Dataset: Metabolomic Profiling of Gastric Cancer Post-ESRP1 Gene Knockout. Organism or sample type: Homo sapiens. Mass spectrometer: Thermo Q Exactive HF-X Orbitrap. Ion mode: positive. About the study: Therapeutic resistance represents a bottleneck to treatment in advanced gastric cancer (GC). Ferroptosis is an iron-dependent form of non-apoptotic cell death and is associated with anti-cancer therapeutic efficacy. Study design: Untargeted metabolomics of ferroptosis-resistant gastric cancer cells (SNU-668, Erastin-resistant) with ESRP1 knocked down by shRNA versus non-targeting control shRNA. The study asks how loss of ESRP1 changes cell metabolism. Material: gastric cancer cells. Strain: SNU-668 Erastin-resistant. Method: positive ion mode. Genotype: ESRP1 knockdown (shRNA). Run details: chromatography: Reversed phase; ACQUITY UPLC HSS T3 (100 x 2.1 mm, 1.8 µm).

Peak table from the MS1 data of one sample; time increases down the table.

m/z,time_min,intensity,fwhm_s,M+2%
115.0115,0.40,1.3e6,3,-
186.0609,0.40,1.3e6,3,-
94.5473,0.40,1.2e6,3,-
119.0190,0.40,1.1e6,2,-
74.5310,0.40,1.1e6,3,-
156.0139,0.40,1.1e6,3,-
175.0448,0.40,1.1e6,3,-
161.0291,0.40,1.1e6,3,-
138.0272,0.40,9.9e5,3,-
153.1272,0.40,9.0e5,25,-
205.0916,0.40,8.8e5,3,-
159.0500,0.40,8.6e5,3,-
208.9546,0.40,8.3e5,2,-
157.0581,0.40,8.3e5,2,-
178.0476,0.40,8.1e5,2,-
251.0012,0.40,8.0e5,2,-
218.9832,0.40,7.6e6,2,29
152.0358,0.40,6.8e6,3,5
261.0299,0.40,6.7e6,2,27
241.9990,0.40,6.5e6,2,-
165.0606,0.40,4.1e6,3,16
284.0458,0.40,3.1e6,2,-
200.9727,0.40,2.4e6,2,-
169.0455,0.40,2.2e6,2,-
243.9967,0.40,1.9e6,2,-
223.9886,0.40,1.8e6,2,-
303.0768,0.40,1.7e6,2,-
230.1232,0.40,1.5e6,3,-
160.0816,0.40,1.4e6,3,-
265.0149,0.40,1.3e6,2,-
141.0507,0.40,1.2e6,3,-
149.9526,0.40,1.2e6,2,-
211.0923,0.40,1.1e6,3,-
89.1077,0.40,1.1e6,2,-
77.0088,0.40,1.1e6,3,-
286.0433,0.40,1.0e6,1,-
243.0195,0.40,9.5e5,2,-
92.0529,0.40,8.8e5,3,-
231.1391,0.40,8.2e5,3,-
215.0873,0.41,5.2e6,2,-
237.0691,0.41,3.2e6,2,-
133.0971,0.41,1.5e6,2,-
129.1022,0.41,1.5e6,2,-
204.9567,0.42,6.1e6,2,-
272.9438,0.42,6.1e6,2,-
288.9177,0.42,4.4e6,1,-
309.2029,0.42,2.1e6,5,-
356.9050,0.42,2.1e6,1,-
259.0636,0.42,1.8e6,2,-
185.1146,0.42,1.7e6,5,-
220.9306,0.42,1.6e6,1,-
158.9640,0.42,1.3e7,2,-
191.0765,0.42,1.3e7,2,-
169.0946,0.42,1.1e7,3,10
239.1614,0.42,6.6e6,5,-
301.1404,0.42,5.5e6,5,-
129.1387,0.42,5.3e6,2,-
112.1123,0.42,3.5e6,3,-
378.8995,0.42,3.4e6,2,-
446.8868,0.42,3.0e6,1,-
327.0509,0.42,2.9e6,2,-
343.0248,0.42,2.4e6,2,-
362.9255,0.42,2.4e6,2,-
294.9384,0.42,2.3e6,2,-
72.0813,0.42,2.3e6,4,-
462.8606,0.42,2.1e6,2,-
217.0469,0.42,2.1e6,4,-
298.1868,0.42,1.7e6,2,-
304.8917,0.42,1.6e6,1,-
161.1283,0.42,1.6e6,3,-
278.9098,0.42,1.6e6,1,-
237.1457,0.42,1.5e6,7,-
275.0376,0.42,1.2e6,2,-
167.1041,0.42,1.1e6,3,-
179.9905,0.42,8.4e5,5,-
258.8990,0.43,1.0e7,2,-
106.9508,0.43,9.7e6,2,-
174.9379,0.43,8.5e6,2,-
248.8910,0.43,6.7e6,2,-
316.8782,0.43,5.3e6,2,-
310.9123,0.43,4.1e6,2,-
232.9172,0.43,4.0e6,2,-
332.8520,0.43,3.9e6,2,-
218.1861,0.43,3.2e6,2,-
300.9041,0.43,2.8e6,1,-
326.8863,0.43,2.7e6,1,-
83.0472,0.43,2.5e6,4,-
394.8736,0.43,2.5e6,1,-
338.8600,0.43,2.5e6,1,-
317.1143,0.43,2.1e6,4,-
384.8654,0.43,2.1e6,1,-
322.8861,0.43,2.0e6,1,-
223.0245,0.43,2.0e6,2,-
185.0688,0.43,1.9e6,8,-
400.8395,0.43,1.9e6,1,-
270.8726,0.43,1.7e6,2,-
254.8989,0.43,1.7e6,1,-
186.9118,0.43,1.4e6,2,-
255.1353,0.43,1.4e6,7,-
304.2604,0.43,1.4e6,5,-
350.9848,0.43,1.4e6,12,-
468.8271,0.43,1.3e6,1,-
284.8884,0.43,1.2e6,3,-
278.9225,0.43,1.1e6,1,-
311.0349,0.43,9.8e5,1,-
342.8600,0.43,9.8e5,1,-
276.8710,0.43,9.0e5,1,-
410.8468,0.43,8.5e5,1,-
207.0505,0.44,6.7e6,3,-
190.9118,0.44,6.0e6,2,-
264.8648,0.44,3.4e6,2,-
274.8728,0.44,3.2e6,2,-
124.9227,0.44,2.7e6,2,-
182.9020,0.44,2.5e6,3,-
300.8623,0.44,2.0e6,3,-
260.8970,0.44,1.4e6,2,-
202.8857,0.44,1.3e6,2,-
316.8362,0.44,1.2e6,4,-
192.9099,0.44,1.0e6,2,-
322.8440,0.44,1.0e6,2,-
206.8857,0.44,9.7e5,2,-
108.9490,0.44,8.4e5,2,-
338.8179,0.44,7.8e5,2,-
219.0827,0.44,1.3e7,2,-
232.8964,0.44,1.2e7,2,-
235.0565,0.44,8.2e6,2,-
248.8703,0.44,7.3e6,2,-
296.0241,0.44,6.2e6,2,-
216.9225,0.44,5.9e6,2,-
212.8516,0.44,5.9e6,3,-
264.8441,0.44,5.3e6,2,-
311.9980,0.44,4.6e6,3,-
234.8936,0.44,4.1e6,2,-
200.0405,0.44,3.7e6,2,-
250.8675,0.44,3.7e6,2,-
189.1596,0.44,3.4e6,3,-
198.8759,0.44,3.2e6,3,-
238.8623,0.44,3.0e6,3,-
216.0144,0.44,2.7e6,3,-
266.8416,0.44,2.7e6,2,-
322.8234,0.44,2.4e6,2,-
306.8493,0.44,1.9e6,2,-
218.9195,0.44,1.8e6,2,-
251.0304,0.44,1.4e6,2,-
222.8883,0.44,1.4e6,2,-
324.8205,0.44,9.9e5,2,-
148.9353,0.44,9.5e5,2,-
183.1103,0.44,8.0e5,2,-
114.8929,0.45,1.4e7,2,-
80.9483,0.45,1.1e7,3,-
213.0747,0.45,8.6e6,2,-
98.9191,0.45,6.8e6,3,-
274.0422,0.45,6.0e6,2,-
168.9636,0.45,5.9e6,2,-
245.2333,0.45,5.7e6,2,-
165.9876,0.45,4.2e6,2,-
219.0263,0.45,4.2e6,5,-
150.0137,0.45,4.1e6,3,-
259.9847,0.45,2.9e6,2,-
208.9723,0.45,2.8e6,2,-
222.8675,0.45,2.4e6,2,-
184.9375,0.45,2.3e6,2,-
254.8361,0.45,2.2e6,3,-
116.8910,0.45,2.1e6,2,-
79.9902,0.45,2.0e6,4,-
224.8647,0.45,1.7e6,2,-
240.8386,0.45,1.7e6,2,-
181.9615,0.45,1.6e6,2,-
223.9460,0.45,1.5e6,3,-
312.7946,0.45,1.5e6,2,-
149.9926,0.45,1.4e6,2,-
200.9115,0.45,1.3e6,2,-
256.8334,0.45,1.3e6,2,-
327.9720,0.45,1.3e6,2,-
135.9771,0.45,1.2e6,2,-
296.8205,0.45,1.2e6,3,-
210.1574,0.45,1.2e6,2,-
207.9719,0.45,1.1e6,3,-
240.8593,0.45,1.0e6,3,-
314.7917,0.45,1.0e6,2,-
214.8497,0.45,1.0e6,5,-
270.8099,0.45,9.7e5,3,-
298.8178,0.45,8.9e5,2,-
328.7684,0.45,7.9e5,3,-
171.1491,0.46,8.9e6,2,-
192.9985,0.46,6.9e6,3,-
301.9692,0.46,6.6e6,2,-
177.0245,0.46,6.5e6,3,-
279.9872,0.46,5.8e6,3,-
178.0586,0.46,5.5e6,3,-
285.9953,0.46,4.6e6,2,-
82.9454,0.46,4.3e6,4,-
194.0325,0.46,4.1e6,3,-
358.1842,0.46,3.8e6,2,-
100.0761,0.46,3.4e6,2,-
221.0182,0.46,2.9e6,3,-
317.9431,0.46,2.5e6,2,-
303.9663,0.46,2.4e6,2,-
134.0188,0.46,2.1e6,2,-
281.9845,0.46,2.0e6,2,-
193.9825,0.46,1.8e6,2,-
287.9923,0.46,1.4e6,2,-
170.8541,0.46,1.3e6,2,-
201.9640,0.46,1.3e6,5,-
246.1808,0.46,1.2e6,6,-
222.9878,0.46,1.2e6,2,-
172.8515,0.46,9.8e5,2,-
359.9278,0.46,9.6e5,3,-
372.7499,0.46,9.2e5,2,-
385.9508,0.46,8.8e5,2,-
215.9644,0.46,8.7e5,2,-
276.0005,0.46,8.0e5,4,-
155.0425,0.47,1.2e7,4,-
169.0582,0.47,1.1e7,3,-
84.0448,0.47,1.0e7,1,-
243.1829,0.47,1.0e7,1,-
110.0715,0.47,8.1e6,7,-
264.0134,0.47,5.9e6,3,-
146.9816,0.47,5.1e6,3,-
191.0401,0.47,4.2e6,3,-
363.9691,0.47,4.0e6,3,-
207.0140,0.47,3.8e6,3,-
347.9953,0.47,3.6e6,3,-
245.1800,0.47,3.0e6,1,-
178.0084,0.47,2.3e6,3,-
158.0922,0.47,2.1e6,3,-
238.0446,0.47,1.9e6,3,-
128.0318,0.47,1.9e6,3,-
266.0104,0.47,1.7e6,3,-
185.9901,0.47,1.5e6,10,-
338.0498,0.47,1.4e6,2,-
123.5943,0.47,1.4e6,3,-
389.1203,0.47,1.3e6,2,-
354.0238,0.47,1.1e6,3,-
379.9430,0.47,1.1e6,4,-
274.8386,0.47,1.1e6,3,-
312.9568,0.47,1.0e6,8,-
260.0267,0.47,9.3e5,4,-
290.8125,0.47,9.2e5,7,-
172.0005,0.47,8.4e5,2,-
358.8205,0.47,8.0e5,4,-
421.9274,0.47,8.0e5,2,-
102.0553,0.48,1.2e7,2,-
185.0321,0.48,1.1e7,3,-
326.0133,0.48,8.0e6,3,-
171.0165,0.48,7.5e6,3,-
174.8958,0.48,6.8e6,11,-
142.0473,0.48,5.7e6,3,-
192.0240,0.48,5.7e6,3,-
76.0398,0.48,5.6e6,3,-
341.9873,0.48,5.4e6,3,-
186.0161,0.48,5.1e6,3,-
367.1387,0.48,3.6e6,2,-
164.0292,0.48,3.2e6,3,-
180.0031,0.48,3.0e6,3,-
327.9562,0.48,2.4e6,2,-
124.9999,0.48,2.3e6,3,-
163.0712,0.48,1.9e6,2,-
349.9383,0.48,1.8e6,3,-
304.0314,0.48,1.7e6,2,-
158.0213,0.48,1.6e6,1,-
290.1451,0.48,1.6e6,4,-
176.8939,0.48,1.4e6,9,-
212.0639,0.48,1.3e6,2,-
335.0104,0.48,1.3e6,3,-
357.9608,0.48,1.3e6,2,-
311.9823,0.48,1.2e6,2,-
132.0655,0.48,1.2e6,3,-
87.0557,0.48,1.1e6,4,-
187.0304,0.48,1.1e6,2,-
313.9406,0.48,1.0e6,2,-
190.0820,0.48,1.0e6,5,-
221.0764,0.48,9.4e5,2,-
254.0185,0.48,9.0e5,4,-
246.1556,0.48,8.9e5,2,-
248.0873,0.48,8.7e5,3,-
220.0924,0.48,8.5e5,2,-
400.0498,0.48,8.4e5,2,-
170.0422,0.48,1.4e7,3,-
74.0605,0.48,5.5e6,3,-
207.9979,0.48,4.8e6,3,-
189.1343,0.48,4.8e6,3,-
220.0665,0.48,4.6e6,2,-
221.1856,0.48,3.7e6,2,-
236.0403,0.48,3.7e6,2,-
113.0711,0.48,3.4e6,2,-
229.9798,0.48,2.0e6,3,-
219.0472,0.48,2.0e6,3,-
262.1028,0.48,1.9e6,3,-
204.0976,0.48,1.4e6,2,-
234.1078,0.48,1.4e6,3,-
461.9457,0.48,1.3e6,2,-
200.0758,0.48,1.3e6,2,-
365.9120,0.48,1.2e6,2,-
291.1291,0.48,1.2e6,3,-
242.0532,0.48,1.1e6,2,-
245.9537,0.48,1.1e6,6,-
223.9718,0.48,1.0e6,4,-
333.9641,0.48,9.5e5,2,-
261.1187,0.48,8.6e5,2,-
398.8388,0.48,8.5e5,2,-
365.1046,0.49,6.8e6,3,-
381.0785,0.49,6.7e6,2,-
137.0708,0.49,4.8e6,2,-
144.1018,0.49,3.0e6,6,-
250.0929,0.49,2.9e6,2,-
233.0628,0.49,2.6e6,2,-
298.0959,0.49,2.4e6,2,-
207.0973,0.49,1.4e6,2,-
226.0794,0.49,9.9e5,2,-
332.0944,0.50,5.4e6,2,-
511.0956,0.50,5.3e6,2,-
177.0867,0.50,4.4e6,2,-
114.0663,0.50,2.8e6,2,-
489.1136,0.50,2.7e6,2,-
189.0157,0.50,2.5e6,2,-
235.0920,0.50,2.4e6,3,-
260.1964,0.50,2.4e6,4,-
346.0398,0.50,2.2e6,2,-
249.0366,0.50,2.2e6,3,-
354.0762,0.50,2.1e6,2,-
527.0690,0.50,1.7e6,2,-
244.1650,0.50,1.6e6,2,-
533.0770,0.50,1.6e6,2,-
284.0846,0.50,1.3e6,4,-
199.0688,0.50,1.1e6,2,-
386.0243,0.50,1.0e6,6,-
179.9821,0.50,9.9e5,9,-
383.9957,0.50,9.6e5,3,-
320.9952,0.50,9.1e5,4,-
173.0419,0.51,7.2e6,3,-
154.0263,0.51,6.4e6,2,-
170.0325,0.51,4.8e6,2,-
260.1713,0.51,4.8e6,3,-
115.0368,0.51,4.6e6,3,-
154.0586,0.51,4.2e6,2,-
160.0343,0.51,4.1e6,2,-
265.1112,0.51,3.9e6,3,-
431.2351,0.51,3.6e6,2,-
351.0679,0.51,3.0e6,3,-
488.2565,0.51,2.9e6,3,-
370.0508,0.51,2.6e6,7,-
317.1923,0.51,2.5e6,3,-
205.0816,0.51,1.8e6,3,-
136.0481,0.51,1.7e6,1,-
117.0677,0.51,1.6e6,3,-
133.0737,0.51,1.6e6,2,-
255.1446,0.51,1.6e6,3,-
369.2488,0.51,1.5e6,2,-
144.1256,0.51,1.4e6,4,-
244.6318,0.51,1.4e6,2,-
225.1314,0.51,1.4e6,2,-
158.1286,0.51,1.3e6,2,-
374.2136,0.51,1.2e6,2,-
357.2488,0.51,1.0e6,2,-
185.1282,0.51,9.7e5,3,-
652.0501,0.51,8.8e5,2,-
244.0786,0.51,2.5e6,3,-
260.0526,0.51,2.0e6,3,-
335.0938,0.51,1.9e6,2,-
161.0919,0.51,1.8e6,2,-
191.1023,0.51,1.7e6,2,-
272.1711,0.51,1.7e6,2,-
369.0062,0.51,1.5e6,2,-
686.0962,0.51,1.4e6,2,-
217.1655,0.51,1.3e6,2,-
290.1816,0.51,1.2e6,2,-
134.1175,0.51,1.2e6,2,-
263.0868,0.51,1.2e6,2,-
219.0972,0.51,1.2e6,4,-
221.1129,0.51,1.1e6,2,-
159.1000,0.51,8.7e5,2,-
129.1022,0.51,8.2e5,6,-
160.1330,0.52,7.5e6,3,-
173.0919,0.52,5.6e6,2,-
224.1278,0.52,4.6e6,2,-
187.1075,0.52,3.8e6,2,-
85.0288,0.52,3.3e6,5,-
386.0460,0.52,3.0e6,2,-
230.1859,0.52,2.5e6,3,-
104.0709,0.52,2.0e6,7,-
384.9798,0.52,1.9e6,3,-
282.1192,0.52,1.6e6,2,-
217.0679,0.52,1.6e6,3,-
244.1286,0.52,1.5e6,2,-
130.6021,0.52,1.5e6,2,-
232.1288,0.52,1.4e6,2,-
205.1182,0.52,1.3e6,6,-
402.0200,0.52,1.3e6,2,-
664.1145,0.52,1.2e6,2,-
230.1132,0.52,1.2e6,4,-
304.1607,0.52,1.1e6,3,-
245.1128,0.52,1.1e6,3,-
301.1497,0.52,9.8e5,4,-
104.1120,0.53,2.3e6,7,-
194.1174,0.53,2.0e6,3,-
322.0541,0.53,1.6e6,3,-
390.0097,0.53,1.5e6,5,-
408.0283,0.53,9.9e5,2,-
248.1487,0.53,9.6e5,6,-
